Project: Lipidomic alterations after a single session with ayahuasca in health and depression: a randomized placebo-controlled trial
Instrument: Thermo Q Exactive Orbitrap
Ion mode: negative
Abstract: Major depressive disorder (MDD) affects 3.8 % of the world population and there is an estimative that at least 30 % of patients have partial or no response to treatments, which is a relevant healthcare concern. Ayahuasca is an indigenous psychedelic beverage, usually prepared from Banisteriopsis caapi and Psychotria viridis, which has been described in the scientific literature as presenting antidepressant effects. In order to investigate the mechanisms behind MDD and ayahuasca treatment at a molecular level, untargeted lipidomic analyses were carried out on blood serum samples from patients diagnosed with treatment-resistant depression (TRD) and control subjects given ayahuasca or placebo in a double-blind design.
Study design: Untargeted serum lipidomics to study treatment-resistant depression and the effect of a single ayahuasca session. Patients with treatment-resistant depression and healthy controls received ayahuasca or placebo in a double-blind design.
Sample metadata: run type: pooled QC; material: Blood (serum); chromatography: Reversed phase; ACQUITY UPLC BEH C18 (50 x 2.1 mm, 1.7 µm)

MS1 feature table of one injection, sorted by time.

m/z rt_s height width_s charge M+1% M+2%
253.1435 723 3.9e5 8 - - -
323.2206 723 3.9e5 41 - - -
507.4779 723 3.9e5 111 - - -
311.1499 723 3.7e5 17 - - -
327.1905 723 3.7e5 96 - - -
269.1395 723 3.6e5 65 - - -
229.1807 723 3.6e5 72 - - -
199.1340 723 3.3e5 108 - - -
198.1135 723 3.2e5 73 - - -
359.2438 723 3.1e5 34 - - -
329.1969 723 2.9e5 46 - - -
267.1237 723 2.5e5 14 - - -
467.3740 723 2.4e5 26 - - -
545.2963 723 2.4e5 10 - - -
361.0422 723 2.4e5 6 - - -
392.1562 723 2.1e5 3 - - -
279.1002 723 2.0e5 6 - - -
489.3060 723 2.0e5 5 - - -
285.1345 723 4.3e5 97 - - -
319.1762 723 3.7e5 53 - - -
171.0663 723 3.1e5 102 - - -
383.3165 723 2.6e5 41 - - -
282.2520 723 2.5e5 30 - - -
475.1746 723 2.4e5 8 - - -
287.0448 723 2.3e5 8 - - -
173.0042 723 2.0e5 6 - - -
301.2021 724 3.8e5 88 - - -
216.9919 724 3.6e5 8 - - -
194.0823 724 3.5e5 78 - - -
509.3540 724 3.3e5 34 - - -
141.0112 724 3.3e5 26 - - -
355.1762 724 3.2e5 25 - - -
431.1920 724 2.5e5 6 - - -
125.0432 724 2.3e5 36 - - -
187.0099 724 2.3e5 13 - - -
209.0670 724 2.3e5 14 - - -
439.3794 724 1.7e5 4 - - -
287.1864 725 4.5e5 55 - - -
371.1712 725 4.3e5 85 - - -
313.1748 725 3.8e5 89 - - -
335.1265 725 2.4e5 21 - - -
355.2491 725 2.2e5 6 - - -
110.9758 725 2.2e5 6 - - -
228.0408 725 2.1e5 7 - - -
397.1613 725 2.1e5 5 - - -
395.3530 725 2.0e5 17 - - -
214.1531 725 2.6e5 20 - - -
315.2538 725 2.4e5 8 - - -
353.1734 725 2.2e5 5 - - -
489.2334 725 2.1e5 4 - - -
341.2229 725 2.0e5 10 - - -
377.2181 726 3.3e5 60 - - -
447.2709 726 2.8e5 11 - - -
112.0769 726 2.3e5 6 - - -
202.0292 727 4.2e5 11 - - -
409.4048 727 3.7e5 45 - - -
531.3169 727 3.6e5 38 - - -
423.4206 727 3.2e5 20 - - -
477.2703 727 3.2e5 58 - - -
461.2756 727 3.1e5 86 - - -
343.1398 727 3.0e5 42 - - -
387.2751 727 2.6e5 20 - - -
559.3478 727 2.4e5 7 - - -
353.3423 727 2.2e5 6 - - -
306.0262 727 2.2e5 5 - - -
257.2123 727 4.1e5 80 - - -
433.2441 727 3.8e5 31 - - -
338.2395 727 3.7e5 87 - - -
257.2395 727 3.0e5 58 - - -
231.1237 727 2.7e5 32 - - -
187.0612 727 2.5e5 7 - - -
149.0607 727 2.4e5 6 - - -
267.2331 727 2.4e5 11 - - -
302.9989 727 2.4e5 26 - - -
225.1495 727 2.2e5 8 - - -
483.1731 727 2.1e5 8 - - -
211.1339 728 3.8e5 105 - - -
381.1684 728 2.8e5 24 - - -
295.0953 728 2.6e5 14 - - -
313.2021 728 2.4e5 18 - - -
371.2438 728 2.2e5 28 - - -
419.2651 729 3.9e5 67 - - -
495.2243 729 2.8e5 21 - - -
469.1577 729 2.4e5 8 - - -
321.1111 730 2.5e5 15 - - -
101.9338 730 2.3e5 20 - - -
144.1111 730 2.3e5 14 - - -
591.5717 730 2.2e5 10 - - -
233.1030 730 2.0e5 7 - - -
347.1711 730 4.3e5 124 - - -
313.2747 730 2.9e5 47 - - -
349.1421 730 2.9e5 21 - - -
317.1241 730 2.6e5 39 - - -
439.3792 730 2.1e5 9 - - -
395.1835 730 2.1e5 10 - - -
155.1077 731 4.1e5 91 - - -
287.1501 731 4.0e5 88 - - -
403.2699 731 3.9e5 82 - - -
408.1897 731 3.2e5 97 - - -
178.1237 732 3.3e5 91 - - -
399.2750 732 2.5e5 8 - - -
424.3878 732 2.4e5 22 - - -
325.1423 732 2.3e5 4 - - -
269.1030 732 2.2e5 7 - - -
305.1757 732 3.4e5 63 - - -
561.3267 732 3.2e5 68 - - -
495.4420 732 3.2e5 16 - - -
489.1912 732 2.8e5 11 - - -
397.2233 732 2.5e5 8 - - -
523.2559 732 2.5e5 14 - - -
469.0288 732 2.2e5 7 - - -
358.9617 732 2.1e5 8 - - -
118.9182 732 2.0e5 5 - - -
355.2122 732 2.0e5 5 - - -
479.3223 732 1.9e5 3 - - -
341.1603 733 2.8e5 18 - - -
431.1917 733 2.5e5 22 - - -
397.1617 733 2.4e5 6 - - -
351.2517 734 2.9e5 11 - - -
392.1564 734 2.1e5 6 - - -
270.2156 734 2.0e5 16 - - -
117.9288 734 2.0e5 5 - - -
379.1976 735 3.5e5 60 - - -
397.3320 735 3.0e5 87 - - -
314.1685 735 2.4e5 12 - - -
353.2157 735 2.3e5 20 - - -
203.0925 735 2.2e5 11 - - -
291.1450 735 2.1e5 11 - - -
427.2337 735 2.0e5 10 - - -
297.2073 735 1.8e5 4 - - -
341.2062 735 1.8e5 5 - - -
387.1661 735 3.7e5 68 - - -
125.0971 735 3.2e5 50 - - -
287.9942 735 2.9e5 62 - - -
455.2651 735 2.9e5 11 - - -
117.0557 735 2.5e5 5 - - -
380.1575 735 2.1e5 10 - - -
167.0713 735 2.1e5 9 - - -
417.2855 735 2.1e5 11 - - -
413.2545 735 1.5e5 6 - - -
269.1760 736 4.0e5 46 - - -
315.2539 736 3.5e5 22 - - -
214.1530 736 2.7e5 43 - - -
357.2282 736 2.6e5 38 - - -
670.5736 736 2.5e5 15 - - -
150.0017 736 2.3e5 6 - - -
145.0870 736 2.2e5 9 - - -
255.1603 737 3.1e5 45 - - -
231.0873 737 2.8e5 83 - - -
125.9948 737 2.8e5 61 - - -
389.2904 737 2.5e5 12 - - -
149.0606 737 2.3e5 8 - - -
243.1964 737 2.3e5 13 - - -
135.0452 737 2.3e5 14 - - -
437.1950 737 2.1e5 7 - - -
353.1993 737 1.9e5 8 - - -
385.2958 737 1.8e5 5 - - -
447.2235 737 3.8e5 85 - - -
459.3273 737 3.7e5 142 - - -
192.1394 737 3.0e5 86 - - -
197.0820 737 2.8e5 36 - - -
281.0368 737 2.1e5 13 - - -
212.1292 738 3.5e5 85 - - -
253.1433 738 2.7e5 31 - - -
214.1086 738 2.7e5 33 - - -
395.1660 738 1.9e5 6 - - -
418.2150 739 3.1e5 43 - - -
320.1097 739 2.6e5 11 - - -
355.1760 739 2.5e5 13 - - -
214.1895 739 2.0e5 12 - - -
415.1739 739 1.7e5 9 - - -
339.1577 740 2.4e5 20 - - -
508.2393 740 2.0e5 6 - - -
355.2128 740 3.0e5 4 - - -
166.0873 740 2.1e5 10 - - -
270.2158 740 1.8e5 4 - - -
417.3224 741 4.1e5 65 - - -
399.2025 741 3.8e5 95 - - -
394.1735 741 3.8e5 120 - - -
539.3439 741 3.6e5 5 - - -
501.3069 741 3.1e5 12 - - -
495.4418 741 2.4e5 9 - - -
311.2228 742 3.3e5 75 - - -
141.0532 742 2.4e5 21 - - -
197.1183 742 1.7e5 3 - - -
397.1619 742 2.8e5 18 - - -
494.2244 742 2.7e5 20 - - -
159.1026 742 2.7e5 81 - - -
450.1983 742 2.5e5 10 - - -
341.2228 742 2.3e5 39 - - -
353.3060 742 2.3e5 9 - - -
337.2054 742 2.1e5 6 - - -
309.1535 742 2.1e5 6 - - -
233.1030 742 2.1e5 14 - - -
195.1027 742 2.0e5 6 - - -
483.1734 742 1.9e5 19 - - -
112.0768 743 3.2e5 16 - - -
279.1004 743 2.2e5 16 - - -
165.0669 743 2.1e5 6 - - -
255.0876 743 2.0e5 11 - - -
